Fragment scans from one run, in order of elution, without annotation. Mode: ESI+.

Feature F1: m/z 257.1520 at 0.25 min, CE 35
-----
240.1422  0.026
212.0946  1.000
194.1368  0.036
-----

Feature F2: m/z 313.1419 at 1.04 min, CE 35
-----
295.1651  0.025
239.1391  0.032
221.1281  0.037
193.1333  0.118
176.1071  0.030
149.0230  0.418
91.0545  1.000
-----

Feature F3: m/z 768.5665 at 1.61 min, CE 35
-----
431.2333  0.029
375.1709  1.000
319.1084  0.553
263.0459  0.133
184.0729  0.236
86.0968  0.023
57.0705  0.046
-----

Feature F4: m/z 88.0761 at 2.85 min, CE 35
-----
84.4529  0.110
82.9146  0.116
76.8236  0.108
72.0812  1.000
61.4738  0.102
59.4911  0.105
-----

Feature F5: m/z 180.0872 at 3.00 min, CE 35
-----
180.0878  1.000
128.0237  0.204
123.0700  0.185
107.0699  0.241
105.0339  0.673
89.0600  0.202
-----

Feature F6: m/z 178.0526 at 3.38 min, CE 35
-----
163.0865  1.000
134.0964  0.764
121.2521  0.706
116.0016  0.864
66.6711  0.639
63.6892  0.588
62.6322  0.643
51.6447  0.542
51.0888  0.593
-----

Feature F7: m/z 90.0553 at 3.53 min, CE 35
-----
90.0553  0.173
72.0812  1.000
70.0660  0.159
62.9269  0.115
-----

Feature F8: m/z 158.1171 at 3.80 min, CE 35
-----
158.1747  0.009
158.1527  0.009
158.1447  0.006
158.1171  1.000
158.0955  0.015
158.0815  0.006
158.0649  0.014
-----

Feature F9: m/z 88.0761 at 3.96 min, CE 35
-----
77.1059  0.090
72.0813  1.000
69.0624  0.080
64.0542  0.085
-----

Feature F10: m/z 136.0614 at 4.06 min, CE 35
-----
136.0615  1.000
119.0349  0.009
-----

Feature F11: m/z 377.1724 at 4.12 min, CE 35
-----
212.0945  1.000
-----

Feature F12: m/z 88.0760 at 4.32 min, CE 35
-----
72.0813  1.000
67.6339  0.102
64.0966  0.098
-----

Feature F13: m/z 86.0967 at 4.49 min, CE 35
-----
86.0968  1.000
69.0705  0.145
59.9064  0.024
57.0342  0.042
-----

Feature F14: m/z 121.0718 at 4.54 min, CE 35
-----
61.0403  1.000
-----

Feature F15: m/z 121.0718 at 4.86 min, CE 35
-----
118.0351  1.000
100.0246  0.839
62.0436  0.146
61.0404  0.239
55.9960  0.121
53.9449  0.104
-----

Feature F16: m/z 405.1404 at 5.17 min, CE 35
-----
205.0966  0.059
188.0702  1.000
159.0912  0.028
146.0597  0.129
144.0804  0.020
-----

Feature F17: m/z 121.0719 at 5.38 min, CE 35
-----
118.0348  1.000
100.0245  0.841
80.0497  0.149
78.4835  0.123
52.3066  0.111
-----

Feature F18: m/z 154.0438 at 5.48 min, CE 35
-----
151.9220  0.103
110.0714  1.000
95.0611  0.164
76.8843  0.094
-----

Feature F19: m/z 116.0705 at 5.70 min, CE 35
-----
116.0706  0.475
70.0657  1.000
-----

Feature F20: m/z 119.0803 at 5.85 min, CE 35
-----
119.0808  0.896
73.0843  0.173
73.0757  1.000
72.0724  0.799
71.0690  0.046
-----

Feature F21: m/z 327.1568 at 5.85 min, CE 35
-----
212.0945  1.000
-----

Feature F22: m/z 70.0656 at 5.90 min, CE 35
-----
70.0657  1.000
68.0501  0.016
-----

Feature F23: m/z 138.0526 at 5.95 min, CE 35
-----
138.0532  1.000
111.9578  0.025
70.0000  0.024
58.0302  0.028
-----

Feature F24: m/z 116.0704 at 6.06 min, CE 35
-----
116.0706  0.450
70.0657  1.000
-----

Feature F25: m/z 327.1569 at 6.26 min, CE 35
-----
212.0946  1.000
-----

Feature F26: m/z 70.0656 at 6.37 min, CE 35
-----
70.0657  1.000
68.0500  0.018
-----

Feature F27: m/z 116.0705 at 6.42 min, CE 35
-----
116.0706  0.469
70.0657  1.000
-----

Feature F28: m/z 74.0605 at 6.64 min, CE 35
-----
64.1195  1.000
63.7157  0.832
-----

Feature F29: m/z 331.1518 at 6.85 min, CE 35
-----
212.0946  1.000
-----

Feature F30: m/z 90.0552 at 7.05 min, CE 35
-----
90.0553  1.000
72.0812  0.245
60.0366  0.033
-----

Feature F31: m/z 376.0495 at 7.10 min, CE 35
-----
126.0218  1.000
-----

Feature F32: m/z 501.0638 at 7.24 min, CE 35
-----
251.0360  0.056
126.0218  1.000
-----

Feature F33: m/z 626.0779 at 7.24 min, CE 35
-----
251.0360  0.296
126.0218  1.000
-----

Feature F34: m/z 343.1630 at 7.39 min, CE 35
-----
212.0946  1.000
132.0766  0.300
90.0554  0.035
-----

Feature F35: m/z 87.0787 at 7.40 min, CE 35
-----
71.8810  0.398
70.0292  1.000
-----

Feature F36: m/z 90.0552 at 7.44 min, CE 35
-----
90.0553  1.000
68.8057  0.058
51.9802  0.056
-----

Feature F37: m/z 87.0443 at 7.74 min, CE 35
-----
87.0444  1.000
70.0374  0.280
69.0533  0.013
69.0341  0.013
-----

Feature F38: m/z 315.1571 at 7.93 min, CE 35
-----
212.0946  1.000
184.0730  0.184
-----

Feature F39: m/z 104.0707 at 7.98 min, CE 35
-----
104.0708  0.073
87.0444  1.000
86.0604  0.265
69.0340  0.185
-----

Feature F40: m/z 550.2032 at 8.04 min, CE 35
-----
367.1371  0.021
198.0892  0.027
184.0730  1.000
104.1071  0.347
-----

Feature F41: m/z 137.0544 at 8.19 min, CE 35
-----
91.0498  1.000
76.0311  0.960
69.1304  0.275
68.8021  0.354
-----

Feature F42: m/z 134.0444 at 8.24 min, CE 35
-----
134.0444  0.121
116.0342  0.178
88.0396  0.944
74.0241  1.000
70.0294  0.025
-----

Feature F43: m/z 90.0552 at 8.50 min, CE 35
-----
90.0557  0.182
72.0813  1.000
62.9430  0.142
-----

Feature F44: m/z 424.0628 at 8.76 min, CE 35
-----
142.0261  1.000
-----

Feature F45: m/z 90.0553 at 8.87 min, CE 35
-----
90.0556  0.168
72.0813  1.000
66.0707  0.111
-----

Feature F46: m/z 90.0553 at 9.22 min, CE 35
-----
90.0554  0.221
80.9461  0.145
72.0813  1.000
-----

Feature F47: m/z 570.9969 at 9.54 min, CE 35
-----
529.9708  0.117
468.0159  0.341
450.0035  0.084
433.9503  0.091
415.9394  0.065
394.9136  0.037
388.0490  0.133
377.9866  0.020
376.9057  0.145
370.9167  0.043
370.0370  0.040
353.9839  0.066
352.0299  0.026
335.9760  0.037
316.9065  0.390
314.9529  0.029
298.8952  0.098
250.0931  0.098
232.0825  0.384
214.0719  0.085
178.0720  0.286
136.0615  1.000
97.0286  0.136
-----

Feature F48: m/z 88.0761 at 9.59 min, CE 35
-----
74.7332  0.112
72.0813  1.000
71.7085  0.118
-----

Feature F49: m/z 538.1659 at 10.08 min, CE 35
-----
234.1117  0.022
234.0766  1.000
231.0426  0.028
163.0038  0.023
144.9928  0.618
112.0735  0.116
-----

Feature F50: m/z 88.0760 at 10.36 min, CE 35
-----
72.0812  1.000
61.5442  0.164
59.5460  0.170
51.8070  0.153
-----

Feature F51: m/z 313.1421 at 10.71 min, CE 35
-----
239.1404  0.021
193.1340  0.057
180.0052  0.027
176.1075  0.033
161.0117  0.024
149.0230  0.400
91.0768  0.023
91.0545  1.000
91.0299  0.027
-----

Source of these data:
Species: Mus musculus
Instrument: Thermo Q Exactive Orbitrap
Treatment: 13C-glucose infusion of dam for 3 hours
Material: fetal brain
Time: embryonic day 15
Genotype: wild type dam
Health: normal pregnancy (euglycemic)
Run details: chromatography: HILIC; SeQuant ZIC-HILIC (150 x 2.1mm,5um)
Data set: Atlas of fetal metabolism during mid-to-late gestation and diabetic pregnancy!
